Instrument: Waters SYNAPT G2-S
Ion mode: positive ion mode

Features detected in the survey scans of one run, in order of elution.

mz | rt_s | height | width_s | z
242.139 | 148 | 3.4e3 | 6 | -
442.171 | 148 | 1.3e3 | 6 | -
120.081 | 148 | 7.6e2 | 7 | -
239.127 | 148 | 6.7e2 | 5 | -
525.101 | 149 | 4.1e3 | 4 | -
408.163 | 149 | 2.3e3 | 4 | -
241.105 | 149 | 2.2e3 | 9 | -
304.120 | 149 | 1.1e3 | 5 | -
209.118 | 149 | 1.0e3 | 17 | -
322.131 | 149 | 9.6e2 | 10 | -
238.144 | 149 | 9.3e2 | 4 | -
178.087 | 150 | 3.3e3 | 11 | 1
369.152 | 150 | 2.7e3 | 6 | -
150.092 | 150 | 2.1e3 | 12 | -
325.176 | 150 | 1.5e3 | 7 | -
132.081 | 150 | 1.3e3 | 16 | -
401.182 | 150 | 1.1e3 | 8 | -
246.075 | 150 | 5.9e2 | 7 | -
148.077 | 150 | 5.5e2 | 12 | -
181.086 | 151 | 3.5e3 | 4 | -
223.097 | 151 | 3.3e3 | 3 | -
163.076 | 151 | 1.3e3 | 7 | -
343.137 | 151 | 8.1e2 | 9 | -
204.102 | 151 | 8.0e2 | 4 | -
224.093 | 151 | 7.5e2 | 6 | -
221.117 | 151 | 3.9e2 | 7 | -
196.095 | 152 | 6.0e3 | 4 | -
156.066 | 152 | 3.4e3 | 4 | -
166.124 | 152 | 2.3e3 | 5 | -
148.040 | 152 | 2.0e3 | 6 | -
212.059 | 152 | 1.7e3 | 4 | -
287.091 | 152 | 1.2e3 | 11 | -
293.148 | 152 | 1.0e3 | 6 | -
123.044 | 152 | 8.0e2 | 4 | -
1035.222 | 152 | 7.5e2 | 5 | -
272.092 | 152 | 5.9e2 | 4 | -
157.123 | 153 | 5.0e3 | 4 | -
385.147 | 153 | 4.7e3 | 6 | -
259.097 | 153 | 4.3e3 | 4 | -
242.139 | 153 | 3.3e3 | 5 | -
139.112 | 153 | 2.7e3 | 4 | -
315.144 | 153 | 2.6e3 | 4 | -
197.115 | 153 | 2.4e3 | 5 | -
201.112 | 153 | 2.3e3 | 7 | -
183.102 | 153 | 1.8e3 | 5 | -
155.107 | 153 | 1.6e3 | 7 | -
149.060 | 153 | 1.6e3 | 4 | -
107.050 | 153 | 1.2e3 | 6 | -
307.166 | 153 | 1.1e3 | 5 | -
280.121 | 153 | 1.0e3 | 4 | -
224.128 | 154 | 2.2e3 | 4 | -
151.040 | 154 | 1.5e3 | 3 | -
401.118 | 154 | 1.4e3 | 3 | -
240.159 | 154 | 1.3e3 | 5 | -
192.102 | 154 | 1.2e3 | 7 | -
372.239 | 154 | 8.7e2 | 5 | -
337.213 | 156 | 2.4e3 | 4 | -
191.071 | 156 | 2.3e3 | 4 | -
180.139 | 156 | 1.9e3 | 6 | -
120.081 | 156 | 7.7e2 | 9 | -
313.162 | 156 | 7.7e2 | 5 | -
208.133 | 156 | 6.2e2 | 6 | -
179.070 | 156 | 6.2e2 | 23 | -
159.117 | 156 | 5.5e2 | 30 | -
174.091 | 157 | 3.4e3 | 5 | -
246.114 | 157 | 1.3e3 | 7 | -
410.181 | 158 | 3.9e3 | 3 | -
233.092 | 158 | 3.5e3 | 3 | -
186.092 | 158 | 2.1e3 | 3 | -
285.115 | 158 | 9.5e2 | 6 | -
286.109 | 158 | 9.0e2 | 4 | -
247.133 | 158 | 7.7e2 | 16 | -
254.139 | 158 | 4.8e2 | 8 | -
261.149 | 158 | 4.4e2 | 18 | -
188.071 | 159 | 6.8e3 | 4 | -
371.131 | 159 | 6.5e3 | 3 | -
160.076 | 159 | 4.0e3 | 4 | -
173.118 | 159 | 3.4e3 | 4 | -
118.066 | 159 | 3.2e3 | 4 | -
130.066 | 159 | 2.3e3 | 4 | -
146.061 | 159 | 2.3e3 | 5 | -
130.050 | 159 | 1.6e3 | 5 | -
300.088 | 159 | 1.4e3 | 7 | -
207.065 | 159 | 1.4e3 | 5 | -
617.234 | 159 | 9.6e2 | 6 | -
175.040 | 159 | 7.0e2 | 6 | -
887.234 | 159 | 6.4e2 | 9 | -
366.175 | 159 | 6.2e2 | 4 | -
265.143 | 159 | 5.3e2 | 12 | -
173.083 | 159 | 5.2e2 | 8 | -
266.137 | 160 | 6.3e3 | 6 | -
244.154 | 160 | 4.4e3 | 4 | -
123.117 | 160 | 3.8e3 | 4 | -
169.123 | 160 | 2.9e3 | 3 | -
644.182 | 160 | 1.9e3 | 7 | -
451.124 | 160 | 1.7e3 | 5 | -
275.091 | 160 | 1.1e3 | 10 | -
649.137 | 160 | 7.7e2 | 6 | -
425.179 | 160 | 7.3e2 | 18 | -
123.081 | 160 | 6.9e2 | 14 | -
187.113 | 160 | 4.8e2 | 13 | -
439.290 | 160 | 4.4e2 | 4 | -
236.166 | 160 | 3.6e2 | 5 | -
167.107 | 161 | 2.8e3 | 6 | -
532.644 | 161 | 2.6e3 | 5 | -
151.112 | 161 | 2.5e3 | 7 | -
133.102 | 161 | 2.2e3 | 7 | -
196.134 | 161 | 2.0e3 | 11 | -
175.148 | 161 | 1.9e3 | 7 | -
280.096 | 161 | 8.9e2 | 7 | -
297.167 | 161 | 8.1e2 | 9 | -
186.113 | 161 | 7.7e2 | 7 | -
176.107 | 161 | 5.8e2 | 9 | -
445.076 | 162 | 6.2e3 | 5 | -
173.133 | 162 | 2.8e3 | 5 | -
447.092 | 162 | 1.9e3 | 5 | -
273.167 | 162 | 1.0e3 | 7 | -
204.102 | 162 | 9.0e2 | 6 | -
295.152 | 162 | 8.8e2 | 17 | -
268.153 | 162 | 5.6e2 | 6 | -
279.160 | 162 | 5.5e2 | 9 | -
144.102 | 162 | 3.9e2 | 12 | -
287.146 | 163 | 4.1e3 | 7 | -
107.050 | 163 | 1.6e3 | 7 | -
259.097 | 163 | 1.2e3 | 4 | -
177.055 | 163 | 9.2e2 | 12 | -
123.044 | 163 | 6.8e2 | 8 | -
251.139 | 163 | 6.3e2 | 7 | -
232.098 | 163 | 4.6e2 | 13 | -
117.070 | 163 | 4.2e2 | 19 | -
234.148 | 164 | 1.2e3 | 4 | -
223.132 | 164 | 1.0e3 | 8 | -
165.127 | 164 | 6.7e2 | 7 | -
383.131 | 164 | 5.8e2 | 5 | -
229.142 | 164 | 5.4e2 | 12 | -
342.135 | 164 | 5.0e2 | 24 | -
162.092 | 165 | 8.0e3 | 4 | -
249.123 | 165 | 3.5e3 | 4 | -
269.136 | 165 | 3.1e3 | 4 | -
161.107 | 165 | 2.3e3 | 3 | -
179.118 | 165 | 1.5e3 | 7 | -
198.113 | 165 | 1.1e3 | 3 | -
325.199 | 165 | 8.4e2 | 4 | -
186.092 | 166 | 2.4e3 | 3 | -
190.086 | 166 | 1.5e3 | 5 | -
439.144 | 166 | 1.3e3 | 4 | -
397.220 | 166 | 1.1e3 | 4 | -
451.117 | 166 | 9.3e2 | 7 | -
100.076 | 166 | 8.5e2 | 5 | -
385.146 | 168 | 3.1e3 | 4 | -
174.058 | 168 | 3.0e3 | 5 | -
169.122 | 168 | 1.6e3 | 4 | -
387.161 | 168 | 1.6e3 | 5 | -
120.996 | 168 | 1.3e3 | 5 | -
193.086 | 168 | 1.0e3 | 6 | -
117.996 | 168 | 7.7e2 | 5 | -
369.151 | 168 | 7.3e2 | 5 | -
101.042 | 168 | 6.2e2 | 5 | -
309.131 | 168 | 4.4e2 | 6 | -
501.173 | 169 | 6.4e3 | 4 | -
107.049 | 169 | 4.1e3 | 4 | -
285.149 | 169 | 3.8e3 | 4 | -
159.081 | 169 | 2.5e3 | 4 | -
287.092 | 169 | 2.2e3 | 4 | -
147.081 | 169 | 2.1e3 | 4 | -
173.097 | 169 | 1.0e3 | 3 | -
153.055 | 169 | 9.2e2 | 6 | -
127.981 | 169 | 6.2e2 | 4 | -
137.060 | 169 | 5.8e2 | 11 | -
176.071 | 169 | 4.7e2 | 8 | -
189.127 | 170 | 2.4e3 | 4 | -
409.183 | 170 | 1.9e3 | 4 | -
119.086 | 170 | 1.7e3 | 4 | -
423.162 | 170 | 1.7e3 | 4 | -
233.154 | 170 | 7.3e2 | 6 | -
195.103 | 170 | 7.0e2 | 13 | -
151.076 | 170 | 4.8e2 | 11 | -
397.147 | 170 | 3.9e2 | 4 | -
191.107 | 171 | 3.3e3 | 4 | -
371.168 | 171 | 2.2e3 | 5 | 1
255.159 | 171 | 2.1e3 | 3 | -
237.149 | 171 | 2.0e3 | 7 | -
285.075 | 171 | 1.9e3 | 3 | -
210.111 | 171 | 9.7e2 | 4 | -
177.128 | 171 | 9.5e2 | 9 | -
473.177 | 171 | 6.9e2 | 5 | -
463.086 | 171 | 4.3e2 | 5 | -
306.131 | 172 | 1.9e3 | 4 | -
133.102 | 172 | 1.8e3 | 8 | -
214.087 | 172 | 1.4e3 | 6 | -
193.122 | 172 | 1.1e3 | 6 | -
323.149 | 172 | 3.7e2 | 13 | -
349.137 | 173 | 7.0e3 | 3 | -
213.185 | 173 | 6.7e3 | 6 | -
235.108 | 173 | 4.8e3 | 3 | -
250.144 | 173 | 3.4e3 | 3 | -
331.127 | 173 | 3.2e3 | 4 | -
268.154 | 173 | 3.0e3 | 4 | -
134.097 | 173 | 2.5e3 | 5 | -
191.118 | 173 | 2.2e3 | 4 | -
315.086 | 173 | 2.0e3 | 3 | -
151.112 | 173 | 1.7e3 | 5 | -
371.206 | 173 | 1.5e3 | 5 | -
429.209 | 173 | 1.4e3 | 4 | -
290.136 | 173 | 1.1e3 | 4 | -
175.112 | 173 | 1.1e3 | 5 | -
295.188 | 173 | 7.6e2 | 4 | -
146.097 | 173 | 6.9e2 | 4 | -
236.092 | 173 | 5.0e2 | 18 | -
237.112 | 173 | 4.9e2 | 14 | -
275.091 | 174 | 5.1e3 | 4 | -
149.060 | 174 | 3.6e3 | 4 | -
242.139 | 174 | 1.8e3 | 10 | -
121.065 | 174 | 1.3e3 | 5 | -
249.148 | 174 | 1.2e3 | 5 | -
197.117 | 174 | 1.2e3 | 4 | -
257.081 | 174 | 1.0e3 | 4 | -
179.107 | 174 | 1.0e3 | 6 | -
181.050 | 174 | 8.0e2 | 6 | -
240.159 | 174 | 7.5e2 | 10 | -
231.138 | 174 | 7.0e2 | 16 | -
280.095 | 174 | 5.5e2 | 13 | -
319.154 | 174 | 4.1e2 | 8 | -
123.081 | 174 | 3.7e2 | 12 | -
121.102 | 175 | 7.4e3 | 6 | -
427.169 | 175 | 6.0e3 | 6 | -
195.175 | 175 | 5.6e3 | 6 | 1
389.217 | 175 | 3.8e3 | 6 | -
107.086 | 175 | 2.9e3 | 7 | -
135.117 | 175 | 2.4e3 | 7 | -
235.168 | 175 | 1.9e3 | 6 | 1
149.133 | 175 | 9.3e2 | 6 | -
227.127 | 175 | 8.6e2 | 4 | -
429.173 | 175 | 8.6e2 | 4 | -
487.196 | 175 | 6.5e2 | 4 | -
223.095 | 175 | 5.3e2 | 18 | -
433.181 | 175 | 4.5e2 | 5 | -
203.128 | 176 | 2.2e3 | 7 | -
185.117 | 176 | 1.7e3 | 8 | -
157.123 | 176 | 1.6e3 | 7 | -
382.207 | 176 | 1.2e3 | 5 | -
245.138 | 176 | 1.1e3 | 4 | -
525.132 | 176 | 1.0e3 | 6 | -
473.168 | 176 | 1.0e3 | 3 | -
253.142 | 176 | 9.3e2 | 7 | -
413.177 | 176 | 5.4e2 | 6 | -
423.177 | 176 | 3.6e2 | 10 | -
226.144 | 178 | 3.9e3 | 5 | -
293.153 | 178 | 5.5e2 | 8 | -
320.153 | 178 | 4.8e2 | 7 | -
207.066 | 178 | 3.6e2 | 10 | -
412.197 | 180 | 5.7e3 | 5 | -
130.050 | 180 | 5.6e3 | 4 | -
167.107 | 180 | 2.8e3 | 8 | -
151.076 | 180 | 2.8e3 | 5 | -
330.135 | 180 | 2.5e3 | 4 | -
251.139 | 180 | 1.5e3 | 9 | -
109.065 | 180 | 1.5e3 | 5 | -
111.081 | 180 | 1.5e3 | 4 | -
208.095 | 180 | 1.3e3 | 7 | -
269.173 | 180 | 9.5e2 | 11 | -
166.086 | 180 | 7.6e2 | 5 | -
297.168 | 180 | 6.7e2 | 6 | -
203.107 | 180 | 6.5e2 | 7 | -
221.117 | 180 | 5.2e2 | 32 | -
451.120 | 180 | 4.8e2 | 9 | -
308.151 | 181 | 3.4e3 | 5 | -
149.096 | 181 | 2.5e3 | 6 | -
140.107 | 181 | 2.4e3 | 6 | -
241.143 | 181 | 1.7e3 | 4 | -
295.153 | 181 | 9.3e2 | 10 | -
225.110 | 181 | 5.6e2 | 9 | -
374.254 | 181 | 5.1e2 | 5 | -
182.117 | 181 | 4.2e2 | 5 | -
275.129 | 181 | 3.8e2 | 11 | -
264.121 | 182 | 5.5e3 | 4 | 1
125.096 | 182 | 4.2e3 | 4 | -
218.139 | 182 | 2.8e3 | 4 | -
139.112 | 182 | 1.9e3 | 4 | -
191.143 | 182 | 1.8e3 | 4 | -
191.107 | 182 | 1.2e3 | 7 | -
163.112 | 182 | 1.2e3 | 9 | -
238.108 | 182 | 9.9e2 | 5 | -
181.122 | 182 | 9.7e2 | 4 | -
195.137 | 182 | 8.4e2 | 7 | -
330.227 | 182 | 5.8e2 | 10 | -
393.187 | 182 | 4.4e2 | 7 | -
316.120 | 182 | 4.1e2 | 8 | -
447.092 | 183 | 5.6e3 | 4 | 1
267.139 | 183 | 7.8e2 | 9 | -
369.151 | 183 | 6.9e2 | 10 | -
385.186 | 183 | 4.9e2 | 5 | -
123.045 | 184 | 4.8e3 | 5 | -
271.060 | 184 | 4.2e3 | 6 | -
251.162 | 184 | 3.0e3 | 4 | -
237.149 | 184 | 2.9e3 | 5 | -
479.167 | 184 | 1.8e3 | 4 | -
219.139 | 184 | 1.6e3 | 6 | -
209.154 | 184 | 1.2e3 | 7 | -
279.171 | 184 | 5.5e2 | 8 | -
355.049 | 184 | 5.2e2 | 8 | -
457.088 | 185 | 5.4e3 | 4 | -
419.134 | 185 | 5.4e3 | 4 | -
308.105 | 185 | 3.2e3 | 4 | -
133.065 | 185 | 2.2e3 | 4 | -
107.050 | 185 | 2.1e3 | 4 | -
309.112 | 185 | 2.0e3 | 4 | -
285.113 | 185 | 1.4e3 | 4 | -
319.060 | 185 | 1.4e3 | 4 | -
194.067 | 185 | 5.7e2 | 3 | -
211.169 | 185 | 5.1e2 | 6 | -
144.081 | 185 | 4.6e2 | 5 | -
177.055 | 185 | 4.3e2 | 15 | -
435.113 | 186 | 6.7e3 | 4 | 1
669.141 | 186 | 4.3e3 | 4 | -
411.156 | 186 | 4.2e3 | 4 | -
465.074 | 186 | 4.0e3 | 4 | -
464.067 | 186 | 3.8e3 | 4 | -
547.070 | 186 | 2.7e3 | 4 | -
149.060 | 186 | 2.1e3 | 6 | -
321.168 | 186 | 7.1e2 | 5 | -
193.159 | 186 | 7.1e2 | 7 | -
188.073 | 186 | 3.8e2 | 10 | -
235.133 | 187 | 2.6e3 | 18 | 1
244.028 | 187 | 2.1e3 | 5 | -
413.215 | 187 | 1.7e3 | 6 | -
207.102 | 187 | 9.9e2 | 4 | -
304.060 | 187 | 9.4e2 | 5 | -
132.081 | 187 | 8.3e2 | 3 | -
250.045 | 187 | 6.7e2 | 4 | -
302.197 | 187 | 5.7e2 | 5 | -
455.190 | 187 | 5.2e2 | 14 | -
273.076 | 188 | 5.1e3 | 4 | -
181.086 | 188 | 2.4e3 | 4 | -
313.162 | 188 | 1.5e3 | 3 | -
237.123 | 189 | 6.5e3 | 4 | -
279.134 | 189 | 3.7e3 | 4 | -
150.092 | 189 | 1.2e3 | 3 | -
276.127 | 189 | 8.5e2 | 4 | -
204.102 | 190 | 1.7e3 | 4 | -
311.143 | 190 | 1.1e3 | 4 | -
346.168 | 190 | 6.3e2 | 11 | -
222.112 | 190 | 3.8e2 | 10 | -
365.102 | 191 | 7.3e3 | 5 | 1
133.065 | 191 | 6.7e3 | 5 | -
226.144 | 191 | 6.3e3 | 4 | -
147.044 | 191 | 4.4e3 | 5 | -
255.102 | 191 | 4.3e3 | 5 | -
339.123 | 191 | 4.0e3 | 5 | 1
285.112 | 191 | 3.2e3 | 5 | -
347.091 | 191 | 2.7e3 | 4 | -
401.123 | 191 | 2.6e3 | 5 | -
263.055 | 191 | 2.2e3 | 3 | -
860.245 | 191 | 1.6e3 | 5 | -
189.055 | 191 | 1.5e3 | 4 | -
151.112 | 191 | 1.4e3 | 5 | -
105.070 | 191 | 1.2e3 | 8 | -
137.060 | 191 | 1.0e3 | 6 | -
133.102 | 191 | 1.0e3 | 9 | -
225.149 | 191 | 5.4e2 | 8 | -
219.102 | 191 | 4.1e2 | 7 | -
135.044 | 191 | 3.5e2 | 4 | -
165.055 | 192 | 1.7e3 | 7 | -
269.136 | 192 | 1.7e3 | 6 | -
219.066 | 192 | 1.3e3 | 4 | -
211.133 | 192 | 8.2e2 | 3 | -
503.086 | 192 | 8.0e2 | 4 | -
240.160 | 193 | 3.7e3 | 6 | -
259.096 | 193 | 2.6e3 | 5 | -
271.060 | 193 | 1.7e3 | 6 | -
165.128 | 193 | 9.7e2 | 8 | -
345.152 | 193 | 6.8e2 | 6 | -
358.223 | 193 | 4.0e2 | 5 | -
121.102 | 194 | 4.9e3 | 5 | -
260.126 | 194 | 3.4e3 | 5 | -
135.117 | 194 | 2.6e3 | 5 | -
191.143 | 194 | 1.9e3 | 6 | -
145.102 | 194 | 1.6e3 | 9 | -
119.086 | 194 | 1.3e3 | 6 | -
280.152 | 194 | 1.2e3 | 5 | -
294.109 | 194 | 8.2e2 | 7 | -
147.117 | 194 | 7.7e2 | 16 | -
207.066 | 194 | 4.3e2 | 11 | -
267.135 | 194 | 3.7e2 | 11 | -
376.223 | 196 | 1.4e3 | 20 | -
425.179 | 196 | 1.1e3 | 5 | -
220.133 | 196 | 7.9e2 | 7 | -
1132.112 | 196 | 6.9e2 | 6 | 3
209.154 | 196 | 5.7e2 | 6 | -
193.086 | 196 | 4.1e2 | 8 | -
217.122 | 197 | 1.9e3 | 7 | -
275.126 | 197 | 1.4e3 | 4 | -
189.127 | 197 | 1.2e3 | 6 | -
207.138 | 197 | 7.6e2 | 13 | -
413.997 | 197 | 7.3e2 | 10 | -
339.018 | 197 | 6.5e2 | 7 | -
195.101 | 197 | 4.9e2 | 4 | -
293.018 | 197 | 4.2e2 | 12 | -
277.047 | 198 | 3.7e3 | 12 | 1
266.139 | 198 | 3.4e3 | 4 | -
